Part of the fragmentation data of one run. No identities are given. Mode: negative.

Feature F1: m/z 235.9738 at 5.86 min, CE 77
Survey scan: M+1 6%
211.0290 (66), 192.1165 (108), 177.0916 (60), 113.8732 (59), 104.9277 (60), 72.9258 (55), 59.0139 (999)

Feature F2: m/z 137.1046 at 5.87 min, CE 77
137.1328 (7), 137.1047 (999), 136.8630 (54)

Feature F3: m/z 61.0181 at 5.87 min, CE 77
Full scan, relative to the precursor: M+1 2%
61.0181 (999)

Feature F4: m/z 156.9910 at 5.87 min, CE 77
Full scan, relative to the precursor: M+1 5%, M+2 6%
112.9226 (65), 59.0139 (999)

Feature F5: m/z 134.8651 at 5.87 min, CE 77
134.8657 (999), 79.3567 (20), 62.7065 (22), 46.1624 (20)

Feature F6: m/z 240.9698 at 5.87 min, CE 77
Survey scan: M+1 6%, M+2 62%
216.2039 (139), 98.0031 (113), 59.0139 (999)

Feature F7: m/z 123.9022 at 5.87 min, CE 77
123.9023 (999), 96.1355 (69), 56.8073 (84)

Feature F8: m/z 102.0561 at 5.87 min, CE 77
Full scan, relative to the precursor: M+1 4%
102.0564 (999), 83.8034 (246), 59.2874 (221), 53.5477 (215)

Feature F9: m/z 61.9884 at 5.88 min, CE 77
61.9885 (999), 45.9935 (66)

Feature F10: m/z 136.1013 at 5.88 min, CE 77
136.1009 (999), 115.1090 (85), 77.0193 (82), 47.9434 (83)

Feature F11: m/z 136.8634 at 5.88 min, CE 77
136.8630 (999), 90.0957 (118)

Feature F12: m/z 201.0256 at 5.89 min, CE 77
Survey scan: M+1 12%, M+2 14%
201.0255 (88), 157.0360 (67), 59.0139 (999)

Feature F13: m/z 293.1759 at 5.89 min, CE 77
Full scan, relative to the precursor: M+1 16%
236.1339 (47), 236.1058 (638), 221.1549 (999), 220.1469 (459), 193.1605 (82), 192.1161 (67), 71.0141 (56)

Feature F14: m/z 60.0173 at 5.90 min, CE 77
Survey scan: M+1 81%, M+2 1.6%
60.0173 (999)

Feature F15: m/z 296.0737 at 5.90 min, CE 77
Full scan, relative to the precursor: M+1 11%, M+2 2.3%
220.0111 (206), 134.6138 (182), 97.4499 (165), 88.3308 (192), 79.1136 (186), 64.1565 (173), 61.9884 (999), 61.3323 (167)

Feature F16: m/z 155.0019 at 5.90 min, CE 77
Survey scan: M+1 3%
103.1858 (990), 57.1420 (806), 52.6148 (999), 45.8743 (806), 44.5313 (799)

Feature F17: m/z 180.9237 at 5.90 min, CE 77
125.8546 (332), 83.0254 (999), 73.6404 (334), 73.3033 (286), 54.3791 (382), 46.8463 (305)

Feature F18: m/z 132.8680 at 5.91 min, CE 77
132.8680 (999), 89.0245 (69), 75.0757 (18), 71.0140 (54), 48.0543 (18)

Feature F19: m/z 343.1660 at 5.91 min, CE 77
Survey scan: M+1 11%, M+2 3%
255.9081 (879), 213.6421 (999), 130.8248 (912), 115.6552 (831), 60.9205 (953)

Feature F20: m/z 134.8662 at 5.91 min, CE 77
134.8656 (999), 119.0615 (20), 78.2257 (26), 52.5392 (22), 49.8116 (21), 46.7016 (23), 41.8651 (20)

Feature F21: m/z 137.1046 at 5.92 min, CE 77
137.1047 (999), 90.0957 (6), 46.0015 (7)

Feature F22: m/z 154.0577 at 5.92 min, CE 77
154.0578 (51), 47.9995 (999)

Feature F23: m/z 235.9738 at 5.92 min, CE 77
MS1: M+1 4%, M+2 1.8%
192.1160 (107), 128.1635 (55), 74.0814 (56), 59.0139 (999), 55.9856 (55)

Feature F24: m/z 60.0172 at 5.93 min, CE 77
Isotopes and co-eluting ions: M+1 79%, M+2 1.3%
49.1882 (999), 49.0627 (939)

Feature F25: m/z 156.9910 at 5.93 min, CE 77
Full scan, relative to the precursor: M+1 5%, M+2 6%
114.1997 (50), 73.4695 (54), 71.8696 (55), 69.1702 (48), 59.3972 (44), 59.0139 (999), 43.5344 (44), 43.1755 (50)

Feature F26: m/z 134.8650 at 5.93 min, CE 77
134.8656 (999), 120.5717 (26), 114.9684 (26), 83.8566 (25), 78.3873 (25), 75.2871 (28)

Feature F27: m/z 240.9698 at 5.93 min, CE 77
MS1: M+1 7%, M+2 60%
195.9586 (145), 129.8463 (115), 97.5689 (125), 72.1886 (112), 67.4472 (121), 59.0139 (999)

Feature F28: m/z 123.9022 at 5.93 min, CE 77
123.9022 (999), 66.9290 (62), 65.0918 (65), 56.0550 (57)

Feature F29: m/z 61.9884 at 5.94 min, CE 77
61.9885 (999), 45.9935 (76)

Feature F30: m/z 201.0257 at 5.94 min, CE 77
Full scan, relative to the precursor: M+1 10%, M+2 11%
201.0255 (51), 157.0355 (73), 59.0139 (999)

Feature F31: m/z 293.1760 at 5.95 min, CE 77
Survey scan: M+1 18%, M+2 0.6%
236.1055 (541), 221.1823 (56), 221.1549 (999), 220.1470 (467), 193.1604 (110), 192.1159 (105), 148.0526 (41), 71.0142 (47)

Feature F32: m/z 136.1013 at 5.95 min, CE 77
136.1006 (999), 76.9048 (155), 70.3656 (103), 68.6600 (103), 44.4166 (112), 40.5017 (119)

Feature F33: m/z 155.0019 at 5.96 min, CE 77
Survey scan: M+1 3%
145.6685 (964), 96.5519 (858), 94.2055 (912), 56.1926 (999), 55.0100 (859), 41.5639 (952)

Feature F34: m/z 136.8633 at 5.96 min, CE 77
136.8631 (999), 88.0800 (119), 73.9218 (72), 58.0853 (69)

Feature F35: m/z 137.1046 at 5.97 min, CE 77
137.1486 (6), 137.1047 (999), 136.8631 (61)

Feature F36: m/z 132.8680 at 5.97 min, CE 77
132.8681 (999), 89.0243 (33), 71.0139 (56)

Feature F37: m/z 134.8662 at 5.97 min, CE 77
134.8655 (999), 125.7166 (23), 109.9213 (28), 93.4770 (21), 71.5536 (21)

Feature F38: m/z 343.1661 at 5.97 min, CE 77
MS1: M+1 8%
310.0061 (999), 134.2094 (996), 118.3619 (982), 95.4409 (937), 59.1475 (983)

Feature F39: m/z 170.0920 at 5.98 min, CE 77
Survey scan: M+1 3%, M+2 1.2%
170.0915 (592), 153.0653 (999), 109.0760 (109), 72.0090 (493)

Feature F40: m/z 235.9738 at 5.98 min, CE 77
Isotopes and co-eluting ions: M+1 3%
188.4983 (79), 107.1703 (61), 76.3961 (61), 71.3910 (76), 64.7865 (65), 64.1500 (62), 59.0139 (999), 56.3409 (69), 56.3034 (65), 52.5579 (64)

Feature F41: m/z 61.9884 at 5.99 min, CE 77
61.9885 (999), 45.9935 (72)

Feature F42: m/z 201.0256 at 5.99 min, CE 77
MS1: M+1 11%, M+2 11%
201.0249 (57), 157.0358 (58), 59.0139 (999)

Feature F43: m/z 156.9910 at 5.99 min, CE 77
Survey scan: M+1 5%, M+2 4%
123.1203 (42), 103.8536 (54), 63.8996 (47), 59.0139 (999)

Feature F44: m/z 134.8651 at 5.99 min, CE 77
134.8656 (999), 100.4898 (24), 67.8010 (25)

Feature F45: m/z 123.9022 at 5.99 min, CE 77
123.9022 (999), 118.4417 (62), 112.2304 (57), 73.9157 (60), 53.2571 (60), 47.5111 (55), 41.9520 (62)

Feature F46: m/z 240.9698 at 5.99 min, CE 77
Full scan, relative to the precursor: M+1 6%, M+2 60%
61.0560 (114), 59.0140 (999), 52.9771 (89)

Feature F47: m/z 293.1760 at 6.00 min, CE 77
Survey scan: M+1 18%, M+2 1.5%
249.1852 (43), 236.1056 (569), 221.1547 (999), 220.1469 (507), 218.0949 (43), 193.1602 (115), 192.1163 (91), 136.0896 (65), 71.0141 (71)

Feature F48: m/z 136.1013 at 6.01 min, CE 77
136.1006 (999), 42.6082 (160)

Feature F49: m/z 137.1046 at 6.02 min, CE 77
137.1047 (999), 93.0464 (8), 46.0015 (7)

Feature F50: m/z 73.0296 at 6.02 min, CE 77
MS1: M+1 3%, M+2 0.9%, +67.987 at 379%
73.0296 (999), 68.4531 (49)

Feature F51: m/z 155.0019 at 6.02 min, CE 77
150.0517 (999), 146.9815 (983), 112.0096 (889), 104.9049 (951)

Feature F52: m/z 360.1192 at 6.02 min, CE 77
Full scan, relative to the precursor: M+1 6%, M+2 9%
322.2399 (901), 192.1038 (999), 158.8675 (980), 133.0058 (963), 94.9529 (855)

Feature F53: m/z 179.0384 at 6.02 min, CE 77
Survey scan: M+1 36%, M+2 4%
133.6385 (961), 115.5826 (996), 51.5899 (999)

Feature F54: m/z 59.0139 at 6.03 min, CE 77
59.0139 (999)

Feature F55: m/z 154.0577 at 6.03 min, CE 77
47.9995 (999)

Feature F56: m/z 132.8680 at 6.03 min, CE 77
132.8681 (999), 71.0139 (53), 57.0347 (45), 56.0808 (21), 50.0152 (21), 44.9983 (29)

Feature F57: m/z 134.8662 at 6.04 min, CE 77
134.8656 (999), 132.3469 (21), 73.3477 (18), 69.6639 (17), 65.8317 (19), 53.6319 (18)

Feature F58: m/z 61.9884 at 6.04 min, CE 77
61.9885 (999), 45.9935 (65)

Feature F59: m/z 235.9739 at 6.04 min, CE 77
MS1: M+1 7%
192.1152 (151), 182.8672 (76), 132.9700 (74), 59.0139 (999)

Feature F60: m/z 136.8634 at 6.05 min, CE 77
136.8629 (999), 130.0088 (50), 121.9414 (44), 93.0462 (59), 93.0349 (111), 80.9649 (50)

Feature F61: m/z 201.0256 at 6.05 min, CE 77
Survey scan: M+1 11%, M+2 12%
201.0260 (91), 157.0359 (64), 59.0139 (999)

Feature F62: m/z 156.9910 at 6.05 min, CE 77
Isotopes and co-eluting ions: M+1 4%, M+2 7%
109.3310 (57), 98.8942 (53), 89.5960 (62), 59.0139 (999), 58.2368 (50), 56.0011 (61), 45.3242 (53)

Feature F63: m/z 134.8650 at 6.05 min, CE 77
134.8656 (999), 77.6575 (18), 57.2536 (17), 41.3314 (17)

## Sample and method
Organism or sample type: Escherichia coli
Mass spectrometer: Thermo Orbitrap Exploris 240
Strain: clinical isolate
Dose: 4x MIC
Material: bacterial cell pellet
Time: 0 h
Dataset: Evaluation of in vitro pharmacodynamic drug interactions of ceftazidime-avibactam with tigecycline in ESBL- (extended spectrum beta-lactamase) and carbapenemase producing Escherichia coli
